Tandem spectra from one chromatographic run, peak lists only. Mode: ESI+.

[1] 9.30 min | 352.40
347.27 88
341.53 100
337.99 14
334.82 45
304.39 5
302.49 44
290.59 15

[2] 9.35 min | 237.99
225.21 31
223.90 44
220.70 77
219.89 81
209.23 11
191.83 12
184.45 100
160.45 49
153.81 14
147.65 21

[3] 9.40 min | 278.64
264.47 18
263.73 21
260.72 47
259.90 8
234.81 6
223.23 23
222.42 6
205.17 13
204.44 100
199.94 31
166.82 32
154.34 11
152.69 5
148.90 35

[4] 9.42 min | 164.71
164.63 18
150.56 100
149.63 67
146.84 21
138.75 5
133.87 16
132.79 20
131.57 57
123.65 8
121.77 6
120.96 14
119.62 20
117.68 7
113.23 5
105.05 16
102.67 20
94.00 5

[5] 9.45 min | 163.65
152.77 7
149.56 100
148.55 17
146.53 8
145.14 13
135.05 12
133.79 50
131.61 27
130.83 64
118.64 10
117.21 11
116.53 68
106.48 40
104.92 52
100.72 23
91.53 9
89.92 25
89.05 59

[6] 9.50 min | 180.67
180.53 20
179.13 12
165.57 6
162.84 100
152.83 12
148.69 32
122.86 17
121.13 9
104.96 32
87.70 15

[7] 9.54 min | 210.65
210.50 27
195.44 88
193.46 17
192.64 50
183.88 11
180.79 26
177.81 8
164.81 10
150.99 10
148.84 100
132.88 10
123.13 8
107.00 32
72.68 30

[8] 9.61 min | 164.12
150.26 10
149.55 93
134.74 14
133.72 57
132.48 8
131.81 100
122.96 39
120.83 6
118.68 9
117.82 8
117.11 50
106.67 9
105.67 4
104.91 26

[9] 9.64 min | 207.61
194.15 5
192.62 73
189.90 38
188.86 5
179.84 18
178.57 100
176.73 33
172.45 19
166.70 20
161.69 20
153.23 30
144.88 20
130.20 14

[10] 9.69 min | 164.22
163.93 25
150.34 5
149.62 100
146.83 6
136.25 16
134.86 4
133.66 30
132.82 20
131.62 52
128.34 3
121.22 4
117.91 31
105.83 4
104.81 15
89.91 8
75.72 29
72.99 5

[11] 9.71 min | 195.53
195.54 6
193.68 20
192.65 4
181.45 9
180.60 100
179.49 5
178.08 4
176.91 19
163.61 67
162.78 77
150.51 7
135.95 4
134.91 19
132.76 49
131.97 7
88.94 11
66.87 10

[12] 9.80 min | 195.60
181.52 71
180.22 21
176.92 32
166.60 19
163.61 100
162.76 41
161.27 6
158.94 18
150.86 4
138.61 13
135.93 4
133.64 15
130.42 11
88.92 19

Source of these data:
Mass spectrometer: LCQ Advantage
Preparation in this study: Culture extracts fractionated into seven fractions (A-G), each run in triplicate; LC-MS/MS on an LCQ Advantage ion trap.
Treatment: untreated
Run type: medium control
Title: Biofilm inhibitor taurolithocholic acid alters colony morphology, specialized metabolism, and virulence of Pseudomonas aeruginosa
Keywords: Bile acids, biofilms, taurolithocholic acid
